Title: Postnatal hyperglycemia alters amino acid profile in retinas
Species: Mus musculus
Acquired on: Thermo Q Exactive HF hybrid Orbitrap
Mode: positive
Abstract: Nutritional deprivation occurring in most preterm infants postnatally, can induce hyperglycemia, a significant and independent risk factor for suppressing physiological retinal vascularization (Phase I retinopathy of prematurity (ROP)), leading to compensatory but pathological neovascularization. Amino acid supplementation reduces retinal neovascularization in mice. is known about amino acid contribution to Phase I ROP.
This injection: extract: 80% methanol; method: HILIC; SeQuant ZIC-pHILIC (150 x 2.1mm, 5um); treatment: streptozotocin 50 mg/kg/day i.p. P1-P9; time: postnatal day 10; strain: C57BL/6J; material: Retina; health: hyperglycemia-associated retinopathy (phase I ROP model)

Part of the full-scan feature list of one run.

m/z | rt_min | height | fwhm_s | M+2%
466.3291 | 2.89 | 1.1e5 | 19 | -
230.1334 | 2.89 | 1.0e5 | 8 | -
290.0743 | 2.89 | 9.9e4 | 10 | -
225.2567 | 2.89 | 9.3e4 | 13 | -
439.0838 | 2.89 | 8.2e4 | 10 | -
193.1221 | 2.89 | 7.7e4 | 31 | -
388.2262 | 2.89 | 7.6e4 | 10 | -
163.1116 | 2.89 | 7.4e4 | 13 | -
223.1327 | 2.89 | 6.3e4 | 19 | -
358.9796 | 2.92 | 3.6e5 | 30 | -
202.1224 | 2.92 | 2.9e5 | 14 | -
130.0322 | 2.92 | 2.7e5 | 17 | -
398.2746 | 2.92 | 2.6e5 | 12 | -
229.0733 | 2.92 | 2.3e5 | 11 | -
268.2114 | 2.92 | 2.1e5 | 12 | -
360.9777 | 2.92 | 1.8e5 | 24 | -
398.3262 | 2.92 | 1.7e5 | 16 | -
211.0964 | 2.92 | 1.2e5 | 12 | -
260.1312 | 2.92 | 1.2e5 | 14 | -
334.0830 | 2.92 | 1.1e5 | 16 | -
312.2374 | 2.92 | 1.1e5 | 10 | -
239.0304 | 2.92 | 9.7e4 | 10 | -
400.2903 | 2.92 | 9.6e4 | 9 | -
195.1378 | 2.92 | 9.0e4 | 24 | -
309.1592 | 2.92 | 8.6e4 | 9 | -
86.0065 | 2.92 | 8.5e4 | 14 | -
188.1233 | 2.92 | 6.9e4 | 9 | -
123.1170 | 2.92 | 6.3e4 | 36 | -
255.1698 | 2.92 | 6.0e4 | 10 | -
270.2060 | 2.92 | 5.6e4 | 9 | -
227.1639 | 2.92 | 5.2e4 | 20 | -
258.1155 | 2.94 | 4.9e5 | 16 | -
317.1890 | 2.94 | 3.8e5 | 12 | -
213.1024 | 2.94 | 3.2e5 | 16 | -
260.1853 | 2.94 | 2.8e5 | 12 | -
252.0718 | 2.94 | 2.6e5 | 12 | -
494.3242 | 2.94 | 2.2e5 | 19 | -
171.1077 | 2.94 | 2.1e5 | 10 | -
258.1485 | 2.94 | 2.0e5 | 20 | -
180.1594 | 2.94 | 1.8e5 | 10 | -
454.2927 | 2.94 | 1.7e5 | 21 | -
211.1328 | 2.94 | 1.3e5 | 32 | -
247.1107 | 2.94 | 9.8e4 | 8 | -
203.1462 | 2.94 | 9.5e4 | 12 | -
230.2111 | 2.94 | 9.3e4 | 13 | -
180.0312 | 2.94 | 9.1e4 | 9 | -
241.1544 | 2.94 | 8.0e4 | 19 | -
204.1051 | 2.97 | 4.9e5 | 10 | -
437.3485 | 2.97 | 2.1e5 | 9 | -
196.1443 | 2.97 | 1.7e5 | 11 | -
252.0661 | 2.97 | 1.5e5 | 8 | -
123.0807 | 2.97 | 1.4e5 | 33 | -
395.3378 | 2.97 | 1.3e5 | 8 | -
238.0991 | 2.97 | 1.1e5 | 16 | -
253.1432 | 2.97 | 5.9e4 | 31 | -
228.2320 | 2.97 | 5.3e4 | 84 | -
257.2221 | 2.97 | 4.9e4 | 10 | -
222.1123 | 2.99 | 3.2e5 | 11 | -
224.0196 | 2.99 | 2.0e5 | 14 | -
425.3119 | 2.99 | 1.8e5 | 10 | -
95.0861 | 2.99 | 1.7e5 | 17 | -
166.1227 | 2.99 | 1.5e5 | 13 | -
186.1488 | 2.99 | 1.3e5 | 16 | -
246.1697 | 2.99 | 1.1e5 | 19 | -
132.0114 | 2.99 | 1.0e5 | 10 | -
298.2220 | 2.99 | 9.6e4 | 10 | -
281.1957 | 2.99 | 9.3e4 | 7 | -
257.1062 | 2.99 | 8.3e4 | 11 | -
129.0911 | 2.99 | 7.2e4 | 7 | -
200.1390 | 2.99 | 7.1e4 | 8 | -
396.3106 | 2.99 | 6.1e4 | 13 | -
177.1272 | 2.99 | 5.4e4 | 13 | -
216.1956 | 3.01 | 5.1e5 | 14 | -
214.1569 | 3.01 | 2.8e5 | 13 | -
172.1464 | 3.01 | 2.6e5 | 10 | -
361.9856 | 3.01 | 2.5e5 | 28 | -
89.0715 | 3.01 | 1.7e5 | 13 | -
220.1443 | 3.01 | 1.4e5 | 13 | -
279.1336 | 3.01 | 1.2e5 | 11 | -
383.3013 | 3.01 | 1.1e5 | 7 | -
360.0603 | 3.01 | 1.1e5 | 11 | -
325.2219 | 3.01 | 9.9e4 | 11 | -
151.1116 | 3.01 | 9.0e4 | 20 | -
147.0949 | 3.01 | 9.0e4 | 8 | -
564.3589 | 3.01 | 8.9e4 | 11 | -
342.2483 | 3.01 | 8.5e4 | 11 | -
145.1334 | 3.01 | 8.5e4 | 8 | -
384.2587 | 3.01 | 6.6e4 | 7 | -
137.0961 | 3.01 | 6.5e4 | 17 | -
199.1441 | 3.01 | 5.5e4 | 11 | -
218.1385 | 3.03 | 2.7e5 | 11 | -
476.3063 | 3.03 | 2.6e5 | 10 | -
468.3083 | 3.03 | 2.6e5 | 16 | -
215.0959 | 3.03 | 2.4e5 | 11 | -
370.2948 | 3.03 | 2.1e5 | 17 | -
369.3513 | 3.03 | 1.9e5 | 18 | -
155.1066 | 3.03 | 1.9e5 | 26 | -
237.1693 | 3.03 | 1.7e5 | 11 | -
236.0948 | 3.03 | 1.7e5 | 10 | -
520.3319 | 3.03 | 1.2e5 | 11 | -
